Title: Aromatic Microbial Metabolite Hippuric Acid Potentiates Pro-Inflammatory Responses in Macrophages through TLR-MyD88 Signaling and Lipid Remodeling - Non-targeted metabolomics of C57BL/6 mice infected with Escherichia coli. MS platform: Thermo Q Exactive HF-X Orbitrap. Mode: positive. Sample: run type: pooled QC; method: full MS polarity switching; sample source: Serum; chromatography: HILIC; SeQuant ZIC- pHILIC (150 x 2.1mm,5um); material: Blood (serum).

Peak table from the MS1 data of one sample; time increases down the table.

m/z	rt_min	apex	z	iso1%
360.2386	1.57	6.6e5	-	-
232.1549	1.57	6.0e5	-	-
267.1596	1.57	5.5e5	-	-
191.1071	1.57	5.2e5	-	-
122.0815	1.57	4.2e5	-	-
205.0864	1.57	3.8e5	-	-
320.2074	1.57	3.0e5	-	-
115.0757	1.59	2.1e6	-	-
109.0651	1.59	1.5e6	-	-
127.0757	1.59	8.3e5	-	-
127.1121	1.59	6.5e5	-	-
197.1541	1.59	6.5e5	-	-
241.1440	1.59	5.9e5	-	-
280.5208	1.59	5.5e5	-	-
432.2388	1.59	5.4e5	-	-
227.0227	1.59	5.2e5	-	-
193.1592	1.59	4.5e5	-	-
732.5550	1.59	4.5e5	-	-
427.5997	1.59	4.3e5	-	-
151.0758	1.59	4.3e5	-	-
83.0494	1.59	4.2e5	-	-
293.1753	1.59	3.8e5	-	-
194.1125	1.59	3.7e5	-	-
123.0808	1.61	7.1e6	-	-
169.0863	1.61	2.7e6	-	-
410.3271	1.61	7.1e5	-	-
225.1126	1.61	6.3e5	-	-
177.1279	1.61	6.2e5	-	-
271.1782	1.61	4.7e5	-	-
97.0651	1.63	3.7e6	-	-
125.0965	1.63	1.0e6	-	-
125.0601	1.63	6.5e5	-	-
297.1703	1.63	4.0e5	-	-
131.0706	1.63	4.0e5	-	-
227.1283	1.65	1.1e6	-	-
318.1917	1.65	6.0e5	-	-
105.0338	1.65	4.0e5	-	-
139.0757	1.67	1.2e6	-	-
290.1603	1.67	5.0e5	-	-
287.2010	1.67	4.8e5	-	-
278.1862	1.69	5.5e6	2	33
485.3594	1.69	1.8e6	-	-
188.1650	1.69	1.6e6	-	-
141.0913	1.69	1.6e6	-	-
101.0600	1.69	1.4e6	-	-
181.1227	1.69	1.4e6	-	-
99.0443	1.69	1.3e6	-	-
242.1756	1.69	1.0e6	-	-
499.2924	1.69	9.6e5	-	-
361.2742	1.69	8.9e5	-	-
243.1022	1.69	7.8e5	-	-
111.0444	1.69	6.9e5	-	-
269.1753	1.69	5.1e5	-	-
304.1759	1.69	4.9e5	-	-
363.2610	1.69	4.9e5	-	-
292.1759	1.69	4.8e5	-	-
248.1497	1.69	4.3e5	-	-
703.5763	1.71	3.3e6	1	48
298.1146	1.71	2.9e6	-	-
317.2159	1.71	2.4e6	-	-
104.1072	1.71	2.0e6	-	-
183.1021	1.71	1.4e6	-	-
137.0965	1.71	1.4e6	-	-
701.5604	1.71	1.3e6	1	34
357.2793	1.71	1.1e6	-	-
215.1283	1.71	9.6e5	-	-
484.2314	1.71	7.6e5	-	-
274.1654	1.71	6.9e5	-	-
514.2845	1.71	6.5e5	-	-
213.1126	1.71	6.3e5	-	-
250.1807	1.71	5.9e5	-	-
157.0863	1.71	5.6e5	-	-
150.1210	1.71	5.6e5	-	-
198.1857	1.71	4.9e5	-	-
621.3045	1.71	4.8e5	-	-
731.6069	1.71	4.5e5	-	-
58.0385	1.72	3.8e6	-	-
192.1154	1.72	1.6e6	-	-
346.2229	1.72	1.6e6	-	-
155.1070	1.72	1.4e6	-	-
268.1912	1.72	1.3e6	-	-
262.1654	1.72	1.0e6	-	-
278.1603	1.72	8.1e5	-	-
184.0609	1.72	7.8e5	-	-
129.0913	1.72	6.7e5	-	-
190.0866	1.72	4.5e5	-	-
330.3372	1.72	4.5e5	-	-
498.2891	1.74	3.2e6	-	-
555.3650	1.74	1.6e6	1	46
362.7595	1.74	1.1e6	-	-
131.1070	1.74	8.1e5	-	-
571.3489	1.74	7.8e5	-	-
229.1440	1.74	6.7e5	-	-
185.1177	1.74	6.3e5	-	-
504.3094	1.74	6.0e5	-	-
566.3241	1.74	5.9e5	-	-
199.1334	1.74	5.0e5	-	-
462.2680	1.76	4.4e6	1	31
516.3001	1.76	2.9e6	1	29
480.3093	1.76	2.7e6	1	35
500.2776	1.76	1.4e6	-	-
156.1118	1.76	1.3e6	-	-
548.3619	1.76	1.2e6	-	-
590.3826	1.76	1.0e6	-	-
572.3721	1.76	8.1e5	-	-
388.2545	1.76	7.6e5	-	-
63.2598	1.76	6.0e5	-	-
184.0703	1.76	5.9e5	-	-
426.3583	1.78	7.1e6	1	21
548.3722	1.78	4.4e6	1	29
166.1442	1.78	3.4e6	-	-
73.0650	1.78	3.3e6	-	-
550.3878	1.78	3.2e6	1	35
63.1478	1.78	3.1e6	-	-
570.3570	1.78	2.8e6	1	44
63.1483	1.78	2.3e6	-	-
538.3878	1.78	2.1e6	1	31
524.3483	1.78	2.1e6	-	-
347.2220	1.78	1.3e6	-	-
428.3741	1.78	1.0e6	-	-
142.0851	1.78	9.1e5	-	-
59.0495	1.78	8.1e5	-	-
63.2593	1.78	8.1e5	-	-
122.0967	1.78	8.0e5	-	-
520.3790	1.78	7.9e5	-	-
125.0000	1.78	7.8e5	-	-
524.3417	1.78	7.6e5	-	-
211.0970	1.78	7.2e5	-	-
58.2632	1.78	6.2e5	-	-
336.2022	1.78	6.0e5	-	-
524.2766	1.78	5.6e5	-	-
524.4685	1.78	4.4e5	-	-
149.1176	1.80	6.4e6	-	-
496.3102	1.80	1.7e6	-	-
506.3612	1.80	1.1e6	-	-
520.3097	1.80	1.1e6	-	-
536.3720	1.80	1.1e6	-	-
448.3428	1.80	8.9e5	-	-
510.3928	1.80	8.1e5	-	-
131.3436	1.80	7.5e5	-	-
142.3346	1.80	4.4e5	-	-
136.5888	1.80	3.4e5	-	-
58.2629	1.82	6.3e6	-	-
104.1072	1.82	3.7e6	-	-
60.4811	1.82	3.2e6	-	-
131.0912	1.82	2.9e6	-	-
131.0928	1.82	2.6e6	-	-
58.3739	1.82	2.2e6	-	-
58.3744	1.82	1.8e6	-	-
520.3704	1.82	1.7e6	-	-
58.1500	1.82	1.1e6	-	-
117.0913	1.82	1.1e6	-	-
142.0834	1.82	1.0e6	-	-
520.2465	1.82	9.2e5	-	-
131.3420	1.82	8.7e5	-	-
552.4033	1.82	8.5e5	-	-
86.0965	1.82	7.0e5	-	-
60.7051	1.82	6.5e5	-	-
60.7056	1.82	5.3e5	-	-
218.1391	1.82	5.3e5	-	-
462.1474	1.82	4.2e5	-	-
400.3427	1.84	5.6e6	1	26
58.0385	1.84	4.7e6	-	-
58.0389	1.84	3.7e6	-	-
57.9265	1.84	3.3e6	-	-
424.3427	1.84	2.6e6	1	36
60.4816	1.84	2.6e6	-	-
130.5873	1.84	1.9e6	-	-
130.5888	1.84	1.5e6	-	-
283.1755	1.84	1.5e6	-	-
496.4282	1.84	1.4e6	-	-
98.9844	1.84	1.4e6	-	-
497.3632	1.84	1.3e6	-	-
136.0834	1.84	1.1e6	-	-
344.2285	1.84	1.1e6	-	-
206.1755	1.84	1.0e6	-	-
136.0851	1.84	1.0e6	-	-
504.3456	1.84	7.5e5	-	-
60.5926	1.84	7.3e5	-	-
130.8383	1.84	5.2e5	-	-
479.3335	1.84	4.8e5	-	-
136.3344	1.84	4.3e5	-	-
60.2573	1.84	4.1e5	-	-
136.5875	1.84	3.4e5	-	-
127.5164	1.84	3.2e5	-	-
496.3619	1.85	6.7e6	1	28
130.0834	1.85	5.3e6	-	-
130.0850	1.85	4.9e6	-	-
57.9260	1.85	4.0e6	-	-
496.3235	1.85	3.7e6	-	-
508.3406	1.85	3.5e6	1	27
523.3504	1.85	3.5e6	-	-
508.3770	1.85	2.8e6	1	29
398.3271	1.85	2.2e6	1	32
420.2597	1.85	1.9e6	-	-
130.3343	1.85	1.5e6	-	-
130.3359	1.85	1.3e6	-	-
256.1313	1.85	1.2e6	-	-
175.1526	1.85	1.2e6	-	-
313.2741	1.85	7.5e5	-	-
